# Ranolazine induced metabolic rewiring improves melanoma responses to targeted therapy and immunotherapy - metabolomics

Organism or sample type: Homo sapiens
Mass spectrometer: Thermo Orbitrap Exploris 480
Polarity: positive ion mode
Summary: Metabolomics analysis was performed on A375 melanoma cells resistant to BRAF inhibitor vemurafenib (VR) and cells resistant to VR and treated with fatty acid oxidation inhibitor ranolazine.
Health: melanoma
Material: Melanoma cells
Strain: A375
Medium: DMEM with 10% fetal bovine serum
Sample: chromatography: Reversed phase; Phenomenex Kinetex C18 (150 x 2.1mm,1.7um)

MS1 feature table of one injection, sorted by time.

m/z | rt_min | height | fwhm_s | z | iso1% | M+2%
263.098 | 1.82 | 7.4e4 | 2 | - | - | -
649.320 | 1.82 | 6.1e4 | 1 | - | - | -
173.081 | 1.82 | 5.2e4 | 26 | - | - | -
652.412 | 1.82 | 5.1e4 | 1 | - | - | -
114.091 | 1.82 | 3.7e5 | 2 | - | - | -
459.257 | 1.82 | 2.8e5 | 2 | 1 | 27 | -
231.123 | 1.82 | 1.7e5 | 2 | - | - | -
110.522 | 1.82 | 1.4e5 | 2 | - | - | -
213.076 | 1.82 | 1.1e5 | 81 | - | - | -
185.081 | 1.82 | 1.1e5 | 12 | - | - | -
189.149 | 1.82 | 1.0e5 | 2 | - | - | -
437.275 | 1.82 | 1.0e5 | 2 | - | - | -
297.131 | 1.82 | 1.0e5 | 4 | - | - | -
481.400 | 1.82 | 8.6e4 | 1 | - | - | -
419.264 | 1.82 | 8.5e4 | 1 | - | - | -
157.086 | 1.82 | 7.6e4 | 8 | - | - | -
225.196 | 1.82 | 7.1e4 | 12 | - | - | -
91.039 | 1.82 | 5.9e4 | 3 | - | - | -
117.091 | 1.82 | 5.4e4 | 4 | - | - | -
379.249 | 1.82 | 5.1e4 | 1 | - | - | -
369.152 | 1.82 | 4.6e4 | 2 | - | - | -
153.127 | 1.82 | 4.3e4 | 18 | - | - | -
361.222 | 1.83 | 5.2e5 | 83 | - | - | -
180.099 | 1.83 | 2.3e5 | 4 | - | - | -
193.143 | 1.83 | 2.1e5 | 2 | - | - | -
159.084 | 1.83 | 1.3e5 | 3 | - | - | -
239.175 | 1.83 | 1.3e5 | 2 | - | - | -
271.115 | 1.83 | 1.3e5 | 1 | - | - | -
211.130 | 1.83 | 1.1e5 | 2 | - | - | -
99.014 | 1.83 | 1.0e5 | 6 | - | - | -
199.097 | 1.83 | 7.7e4 | 4 | - | - | -
358.244 | 1.83 | 7.2e4 | 1 | - | - | -
181.086 | 1.83 | 6.5e4 | 2 | - | - | -
633.921 | 1.83 | 5.3e4 | 1 | - | - | -
229.105 | 1.83 | 5.2e4 | 2 | - | - | -
168.102 | 1.83 | 4.6e4 | 11 | - | - | -
238.201 | 1.83 | 4.3e4 | 1 | - | - | -
159.102 | 1.83 | 4.2e4 | 5 | - | - | -
158.118 | 1.83 | 5.9e5 | 81 | - | - | -
170.118 | 1.83 | 5.2e5 | 2 | 1 | 10 | -
210.110 | 1.83 | 4.1e5 | 2 | - | - | -
84.081 | 1.83 | 3.4e5 | 35 | - | - | -
188.128 | 1.83 | 2.6e5 | 2 | - | - | -
149.023 | 1.83 | 2.4e5 | 4 | - | - | -
171.138 | 1.83 | 2.3e5 | 2 | - | - | -
269.138 | 1.83 | 1.9e5 | 72 | - | - | -
213.110 | 1.83 | 1.3e5 | 2 | - | - | -
304.176 | 1.83 | 1.0e5 | 2 | - | - | -
402.270 | 1.83 | 7.7e4 | 1 | - | - | -
239.125 | 1.83 | 7.7e4 | 2 | - | - | -
198.128 | 1.83 | 7.6e4 | 2 | - | - | -
155.070 | 1.83 | 7.0e4 | 26 | - | - | -
167.034 | 1.83 | 6.0e4 | 2 | - | - | -
151.075 | 1.83 | 5.7e4 | 12 | - | - | -
403.250 | 1.83 | 5.5e4 | 71 | - | - | -
445.288 | 1.83 | 4.8e4 | 1 | - | - | -
152.107 | 1.83 | 4.4e4 | 3 | - | - | -
195.100 | 1.83 | 3.7e4 | 5 | - | - | -
363.238 | 1.84 | 5.7e5 | 3 | 1 | 20 | -
183.102 | 1.84 | 2.7e5 | 4 | - | - | -
309.131 | 1.84 | 2.6e5 | 3 | 1 | 14 | -
291.116 | 1.84 | 1.8e5 | 1 | - | - | -
141.091 | 1.84 | 1.6e5 | 78 | - | - | -
223.094 | 1.84 | 1.2e5 | 3 | - | - | -
211.169 | 1.84 | 1.0e5 | 2 | - | - | -
239.089 | 1.84 | 9.7e4 | 3 | - | - | -
332.207 | 1.84 | 6.3e4 | 4 | - | - | -
251.089 | 1.84 | 5.7e4 | 2 | - | - | -
129.091 | 1.84 | 5.2e4 | 62 | - | - | -
171.065 | 1.84 | 4.0e4 | 7 | - | - | -
234.134 | 1.84 | 3.8e4 | 2 | - | - | -
213.142 | 1.84 | 7.2e5 | 2 | 1 | 10 | -
218.211 | 1.84 | 5.1e5 | 1 | 1 | 12 | -
385.220 | 1.84 | 4.2e5 | 2 | 1 | 20 | -
171.099 | 1.84 | 2.7e5 | 3 | - | - | -
182.190 | 1.84 | 1.4e5 | 1 | - | - | -
269.172 | 1.84 | 1.1e5 | 1 | - | - | -
253.141 | 1.84 | 9.9e4 | 4 | - | - | -
259.154 | 1.84 | 9.3e4 | 71 | - | - | -
331.139 | 1.84 | 8.7e4 | 1 | - | - | -
347.204 | 1.84 | 8.2e4 | 1 | - | - | -
355.173 | 1.84 | 7.3e4 | 6 | - | - | -
281.175 | 1.84 | 6.8e4 | 1 | - | - | -
211.097 | 1.84 | 6.0e4 | 5 | - | - | -
371.131 | 1.84 | 6.0e4 | 1 | - | - | -
311.110 | 1.84 | 5.0e4 | 5 | - | - | -
273.132 | 1.84 | 4.5e4 | 2 | - | - | -
295.115 | 1.84 | 4.4e5 | 2 | 1 | 13 | -
426.218 | 1.84 | 4.1e5 | 14 | - | - | -
174.185 | 1.84 | 3.8e5 | 1 | - | - | -
448.291 | 1.84 | 2.9e5 | 5 | 1 | 25 | -
290.160 | 1.84 | 2.6e5 | 2 | - | - | -
353.157 | 1.84 | 2.5e5 | 2 | - | - | -
113.096 | 1.84 | 2.4e5 | 2 | - | - | -
169.122 | 1.84 | 1.8e5 | 8 | - | - | -
281.136 | 1.84 | 1.1e5 | 4 | - | - | -
318.191 | 1.84 | 7.7e4 | 4 | - | - | -
348.202 | 1.84 | 7.6e4 | 3 | - | - | -
327.217 | 1.84 | 7.5e4 | 2 | - | - | -
237.109 | 1.84 | 7.0e4 | 9 | - | - | -
331.175 | 1.84 | 6.7e4 | 2 | - | - | -
125.060 | 1.84 | 6.0e4 | 6 | - | - | -
273.134 | 1.84 | 6.0e4 | 2 | - | - | -
243.123 | 1.84 | 5.8e4 | 6 | - | - | -
337.126 | 1.84 | 5.4e4 | 3 | - | - | -
149.117 | 1.84 | 4.6e4 | 1 | - | - | -
169.086 | 1.85 | 3.0e5 | 6 | - | - | -
345.227 | 1.85 | 2.6e5 | 2 | 1 | 21 | -
216.196 | 1.85 | 2.0e5 | 2 | - | - | -
227.128 | 1.85 | 1.9e5 | 2 | - | - | -
267.120 | 1.85 | 1.3e5 | 6 | - | - | -
362.254 | 1.85 | 1.3e5 | 2 | - | - | -
102.092 | 1.85 | 1.1e5 | 9 | - | - | -
291.196 | 1.85 | 9.8e4 | 2 | - | - | -
209.078 | 1.85 | 9.6e4 | 4 | - | - | -
311.146 | 1.85 | 8.8e4 | 6 | - | - | -
309.206 | 1.85 | 7.1e4 | 2 | - | - | -
204.123 | 1.85 | 5.6e4 | 1 | - | - | -
107.086 | 1.85 | 4.8e4 | 3 | - | - | -
311.089 | 1.85 | 3.9e4 | 1 | - | - | -
245.138 | 1.85 | 3.8e5 | 2 | - | - | -
285.131 | 1.85 | 2.2e5 | 2 | - | - | -
232.191 | 1.85 | 1.9e5 | 1 | - | - | -
257.168 | 1.85 | 1.8e5 | 2 | 1 | 23 | -
73.065 | 1.85 | 1.7e5 | 2 | - | - | -
123.117 | 1.85 | 1.3e5 | 2 | - | - | -
187.096 | 1.85 | 8.9e4 | 6 | - | - | -
195.102 | 1.85 | 6.8e4 | 9 | - | - | -
270.042 | 1.85 | 6.6e4 | 1 | - | - | -
301.165 | 1.85 | 5.2e4 | 1 | - | - | -
116.107 | 1.85 | 4.6e4 | 5 | - | - | -
170.469 | 1.85 | 4.3e4 | 2 | - | - | -
255.120 | 1.86 | 4.5e5 | 2 | - | - | -
405.238 | 1.86 | 3.0e5 | 84 | - | - | -
215.128 | 1.86 | 1.6e5 | 2 | - | - | -
341.157 | 1.86 | 1.5e5 | 3 | - | - | -
112.519 | 1.86 | 1.1e5 | 4 | - | - | -
99.014 | 1.86 | 1.1e5 | 2 | - | - | -
323.146 | 1.86 | 1.0e5 | 7 | - | - | -
283.115 | 1.86 | 1.0e5 | 4 | - | - | -
149.956 | 1.86 | 1.0e5 | 2 | - | - | -
112.518 | 1.86 | 7.6e4 | 2 | - | - | -
287.233 | 1.86 | 6.5e4 | 1 | - | - | -
260.149 | 1.86 | 6.0e4 | 3 | - | - | -
100.014 | 1.86 | 5.9e4 | 3 | - | - | -
101.509 | 1.86 | 5.6e4 | 4 | - | - | -
270.243 | 1.86 | 4.8e4 | 73 | - | - | -
278.160 | 1.86 | 4.8e4 | 1 | - | - | -
137.096 | 1.86 | 4.3e4 | 22 | - | - | -
307.115 | 1.86 | 3.9e4 | 4 | - | - | -
155.107 | 1.86 | 3.6e5 | 81 | 1 | 10 | -
89.008 | 1.86 | 3.2e5 | 3 | - | - | -
117.960 | 1.86 | 1.5e5 | 3 | - | - | -
411.199 | 1.86 | 1.3e5 | 2 | - | - | -
202.144 | 1.86 | 1.1e5 | 2 | - | - | -
253.104 | 1.86 | 1.0e5 | 3 | - | - | -
227.408 | 1.86 | 1.0e5 | 9 | - | - | -
113.528 | 1.86 | 8.4e4 | 2 | - | - | -
182.962 | 1.86 | 7.4e4 | 5 | - | - | -
185.154 | 1.86 | 5.7e4 | 4 | - | - | -
281.099 | 1.86 | 5.0e4 | 4 | - | - | -
200.201 | 1.86 | 4.9e4 | 6 | - | - | -
186.112 | 1.86 | 4.9e4 | 71 | - | - | -
122.547 | 1.86 | 4.4e4 | 5 | - | - | -
91.006 | 1.86 | 3.9e4 | 4 | - | - | -
355.064 | 1.87 | 5.3e5 | 2 | 1 | 19 | -
115.964 | 1.87 | 3.6e5 | 4 | - | - | -
113.017 | 1.87 | 2.7e5 | 3 | - | - | -
184.133 | 1.87 | 2.2e5 | 2 | - | - | -
158.986 | 1.87 | 1.6e5 | 4 | - | - | -
273.097 | 1.87 | 1.5e5 | 84 | - | - | -
224.125 | 1.87 | 9.6e4 | 2 | - | - | -
119.528 | 1.87 | 6.9e4 | 5 | - | - | -
223.181 | 1.87 | 5.4e4 | 2 | - | - | -
143.959 | 1.87 | 5.2e4 | 2 | - | - | -
239.201 | 1.87 | 4.6e4 | 70 | - | - | -
315.144 | 1.87 | 3.8e4 | 2 | - | - | -
309.127 | 1.87 | 4.0e5 | 1 | 1 | 17 | -
195.993 | 1.87 | 2.3e5 | 11 | - | - | -
199.988 | 1.87 | 2.0e5 | 6 | - | - | -
90.008 | 1.87 | 1.4e5 | 4 | - | - | -
200.972 | 1.87 | 1.2e5 | 6 | - | - | -
174.953 | 1.87 | 8.0e4 | 11 | - | - | -
114.017 | 1.87 | 8.0e4 | 4 | - | - | -
355.136 | 1.87 | 7.5e4 | 2 | - | - | -
209.114 | 1.87 | 6.5e4 | 4 | - | - | -
283.227 | 1.87 | 6.0e4 | 4 | - | - | -
239.164 | 1.87 | 4.8e4 | 5 | - | - | -
165.991 | 1.87 | 4.6e4 | 2 | - | - | -
209.013 | 1.87 | 4.3e4 | 2 | - | - | -
90.507 | 1.88 | 7.9e5 | 4 | - | - | -
184.986 | 1.88 | 4.4e5 | 3 | - | - | -
156.991 | 1.88 | 3.7e5 | 4 | - | - | -
74.096 | 1.88 | 3.4e5 | 4 | - | - | -
131.534 | 1.88 | 3.4e5 | 3 | - | - | -
91.505 | 1.88 | 2.8e5 | 4 | - | - | -
112.520 | 1.88 | 1.8e5 | 2 | - | - | -
186.981 | 1.88 | 1.7e5 | 3 | - | - | -
132.531 | 1.88 | 1.7e5 | 3 | - | - | -
111.519 | 1.88 | 1.6e5 | 4 | - | - | -
